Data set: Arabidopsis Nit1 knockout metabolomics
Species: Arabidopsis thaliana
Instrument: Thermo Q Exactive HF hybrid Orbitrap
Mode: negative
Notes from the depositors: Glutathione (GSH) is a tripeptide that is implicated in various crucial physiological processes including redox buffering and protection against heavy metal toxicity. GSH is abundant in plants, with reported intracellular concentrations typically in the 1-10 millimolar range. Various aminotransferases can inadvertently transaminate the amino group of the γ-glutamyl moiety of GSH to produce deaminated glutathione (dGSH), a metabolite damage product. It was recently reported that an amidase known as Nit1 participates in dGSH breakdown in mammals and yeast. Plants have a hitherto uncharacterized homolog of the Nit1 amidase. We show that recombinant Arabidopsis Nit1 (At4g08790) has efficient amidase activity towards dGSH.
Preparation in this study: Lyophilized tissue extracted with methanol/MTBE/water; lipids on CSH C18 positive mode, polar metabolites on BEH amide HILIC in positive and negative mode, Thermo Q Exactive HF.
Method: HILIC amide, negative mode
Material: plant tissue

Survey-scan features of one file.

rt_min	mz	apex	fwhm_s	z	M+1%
6.62	158.0450	3.1e6	2	-	-
6.62	80.9736	1.1e6	5	-	-
6.62	82.9707	5.5e5	5	-	-
6.62	213.0514	3.7e5	2	-	-
6.63	373.0810	1.2e6	2	1	17
6.63	273.0749	1.0e6	3	1	11
6.63	367.0937	9.4e5	3	-	-
6.63	220.0283	9.1e5	2	-	-
6.63	72.9418	6.2e5	4	-	-
6.63	365.1819	3.1e5	2	-	-
6.63	99.9246	2.9e5	4	-	-
6.64	223.0973	1.3e6	4	1	14
6.64	163.0239	8.7e5	5	-	-
6.64	179.1070	7.6e5	4	1	10
6.64	130.8881	7.4e5	5	-	-
6.64	128.8910	6.7e5	5	-	-
6.64	353.1721	6.6e5	3	-	-
6.64	191.0344	4.1e5	2	-	-
6.64	411.1877	3.8e5	2	-	-
6.64	103.0025	3.6e5	5	-	-
6.64	132.9224	3.4e5	4	-	-
6.64	351.1562	3.3e5	5	-	-
6.64	132.8853	3.0e5	5	-	-
6.64	139.9979	2.8e5	3	-	-
6.65	389.1236	3.7e5	4	-	-
6.66	129.0182	4.7e6	6	-	-
6.66	505.1359	4.2e6	5	1	26
6.66	92.9268	2.6e6	4	-	-
6.66	112.9868	2.3e6	7	-	-
6.66	109.0283	2.0e6	1	-	-
6.66	89.0231	2.0e6	1	-	-
6.66	117.0181	1.7e6	1	-	-
6.66	136.8906	1.6e6	10	-	-
6.66	228.0372	1.5e6	8	-	-
6.66	85.0282	1.5e6	5	-	-
6.66	182.0313	1.3e6	3	-	-
6.66	219.0143	1.2e6	4	-	-
6.66	405.0779	1.1e6	2	-	-
6.66	120.0113	1.1e6	2	-	-
6.66	204.0297	1.0e6	2	-	-
6.66	403.1613	1.0e6	2	1	20
6.66	70.9447	9.2e5	4	-	-
6.66	176.0743	9.1e5	2	-	-
6.66	115.0025	8.9e5	7	-	-
6.66	354.1561	8.9e5	3	1	13
6.66	185.0309	8.7e5	7	-	-
6.66	175.0240	8.6e5	8	-	-
6.66	147.0289	8.4e5	5	-	-
6.66	441.1174	8.2e5	2	-	-
6.66	217.0294	8.1e5	8	-	-
6.66	406.0767	8.0e5	2	-	-
6.66	112.0392	7.4e5	7	-	-
6.66	87.0075	7.4e5	5	-	-
6.66	341.1244	6.5e5	2	-	-
6.66	274.0841	5.9e5	2	-	-
6.66	135.8937	5.8e5	8	-	-
6.66	132.0444	5.6e5	2	-	-
6.66	183.0154	5.5e5	7	-	-
6.66	274.1079	4.9e5	2	-	-
6.66	96.9684	4.8e5	3	-	-
6.66	551.1777	4.8e5	2	-	-
6.66	156.8464	4.0e5	6	-	-
6.66	154.8491	3.8e5	5	-	-
6.66	179.0377	3.8e5	6	-	-
6.66	194.9053	3.7e5	2	-	-
6.66	96.9209	3.7e5	2	-	-
6.66	609.1472	3.5e5	2	-	-
6.66	128.0165	3.4e5	3	-	-
6.66	166.8353	3.2e5	2	-	-
6.66	300.1566	3.1e5	2	-	-
6.66	443.1145	2.9e5	2	-	-
6.66	146.8658	2.9e5	4	-	-
6.66	144.8687	2.9e5	4	-	-
6.66	331.1168	2.8e5	2	-	-
6.67	208.9854	4.6e6	8	1	6
6.67	191.0191	4.1e6	10	1	6
6.67	111.0076	3.6e6	4	1	6
6.67	164.8353	3.0e6	6	-	-
6.67	100.0028	2.2e6	2	-	-
6.67	208.9342	2.0e6	2	-	-
6.67	183.0292	1.9e6	2	-	-
6.67	94.9238	1.7e6	4	-	-
6.67	71.0125	1.7e6	3	-	-
6.67	775.1878	1.6e6	2	-	-
6.67	289.1294	1.5e6	2	1	16
6.67	172.0066	1.0e6	3	-	-
6.67	277.0678	1.0e6	3	-	-
6.67	214.9961	9.8e5	5	-	-
6.67	210.9307	9.2e5	2	-	-
6.67	226.0122	8.5e5	5	1	21
6.67	369.0961	8.2e5	2	-	-
6.67	335.1352	7.8e5	2	-	-
6.67	447.1513	7.4e5	2	1	20
6.67	245.0433	7.1e5	3	-	-
6.67	190.0350	5.9e5	2	-	-
6.67	164.8386	5.8e5	7	-	-
6.67	777.1864	5.7e5	2	-	-
6.67	181.0170	5.6e5	10	-	-
6.67	139.0390	5.3e5	2	-	-
6.67	313.0447	5.0e5	2	-	-
6.67	185.0216	4.9e5	2	-	-
6.67	216.0510	4.9e5	3	-	-
6.67	277.1226	4.8e5	2	-	-
6.67	239.0923	4.4e5	3	-	-
6.67	170.8324	4.0e5	4	-	-
6.67	247.0399	3.2e5	2	-	-
6.67	231.0984	3.1e5	2	-	-
6.67	233.0248	2.9e5	2	-	-
6.67	347.0986	4.3e6	2	1	16
6.67	317.1009	4.1e6	3	1	13
6.67	129.0182	3.3e6	2	1	6
6.67	134.8938	2.9e6	3	-	-
6.67	345.0830	2.8e6	2	1	22
6.67	221.0300	2.0e6	2	-	-
6.67	259.0824	1.6e6	2	-	-
6.67	366.0961	1.3e6	2	-	-
6.67	355.1037	1.2e6	3	1	29
6.67	311.0709	1.1e6	2	1	29
6.67	149.0445	1.1e6	3	-	-
6.67	408.0788	1.0e6	2	-	-
6.67	338.0886	7.6e5	3	-	-
6.67	188.0922	7.2e5	5	-	-
6.67	252.0079	6.1e5	2	-	-
6.67	83.0126	5.8e5	5	-	-
6.67	158.8461	5.5e5	5	-	-
6.67	245.0667	5.0e5	3	-	-
6.67	341.0881	4.3e5	3	-	-
6.67	368.0937	3.8e5	3	-	-
6.67	349.1870	3.4e5	4	-	-
6.67	337.1406	3.3e5	2	-	-
6.67	242.1034	2.9e5	3	-	-
6.68	263.1169	4.1e6	3	1	13
6.68	348.0575	3.3e6	3	1	11
6.68	71.2650	1.7e6	2	-	-
6.68	101.0232	1.6e6	3	-	-
6.68	108.0206	1.5e6	2	-	-
6.68	145.0132	1.4e6	11	-	-
6.68	203.0556	1.4e6	2	-	-
6.68	72.9918	1.4e6	3	-	-
6.68	535.1462	1.2e6	2	1	29
6.68	263.0774	1.1e6	2	-	-
6.68	143.0340	1.0e6	3	-	-
6.68	71.2663	8.9e5	2	-	-
6.68	152.0107	7.6e5	2	-	-
6.68	517.1831	7.4e5	3	1	37
6.68	540.1396	6.7e5	2	-	-
6.68	378.1563	6.5e5	3	-	-
6.68	113.0232	5.8e5	3	-	-
6.68	125.0233	5.5e5	2	-	-
6.68	231.0638	4.4e5	3	-	-
6.68	216.9932	3.9e5	4	-	-
6.68	73.0282	3.7e5	3	-	-
6.68	541.1932	3.6e5	3	-	-
6.68	233.0304	3.5e5	4	-	-
6.68	377.1454	2.9e5	3	-	-
6.68	114.0549	2.8e5	7	-	-
6.68	395.1463	2.8e5	1	-	-
6.69	477.0889	3.4e6	2	1	20
6.69	100.0028	3.3e6	1	-	-
6.69	480.1185	2.2e6	2	-	-
6.69	631.1527	1.5e6	2	-	-
6.69	548.1779	8.7e5	4	1	32
6.69	153.8676	8.2e5	5	-	-
6.69	155.8647	7.4e5	4	-	-
6.69	193.8150	5.7e5	4	-	-
6.69	453.2135	5.5e5	3	1	30
6.69	231.9314	5.1e5	3	-	-
6.69	459.0787	4.7e5	2	-	-
6.69	447.9009	4.6e5	2	-	-
6.69	419.1102	4.5e5	3	-	-
6.69	309.0829	4.0e5	2	-	-
6.69	319.0307	3.4e5	4	-	-
6.69	444.1152	3.0e5	3	-	-
6.70	201.8015	1.4e6	3	-	-
6.70	499.2191	9.1e5	2	1	22
6.70	445.9038	5.0e5	2	-	-
6.70	241.0466	5.0e5	4	-	-
6.70	154.9977	2.8e5	6	-	-
6.70	257.8192	2.1e6	3	-	-
6.70	255.8222	1.9e6	3	-	-
6.70	108.9008	1.7e6	2	-	-
6.70	259.8163	7.2e5	3	-	-
6.70	207.8363	6.5e5	3	-	-
6.70	205.8392	6.4e5	3	-	-
6.70	358.9945	4.5e5	2	-	-
6.70	301.0730	3.2e5	2	-	-
6.70	125.8720	3.0e5	2	-	-
6.71	187.0372	4.9e6	4	1	5
6.71	100.0028	2.3e6	2	-	-
6.71	91.0024	1.8e6	2	1	3
6.71	110.8978	1.2e6	2	-	-
6.71	236.0047	5.2e5	4	-	-
6.71	135.9199	4.9e5	2	-	-
6.71	321.0916	4.4e5	2	-	-
6.72	159.0483	5.7e5	6	-	-
6.73	133.0496	3.8e6	2	1	5
6.73	118.9296	9.6e5	2	-	-
6.73	170.0378	7.5e5	2	-	-
6.73	120.9266	3.1e5	6	-	-
6.73	195.0869	2.8e5	2	-	-
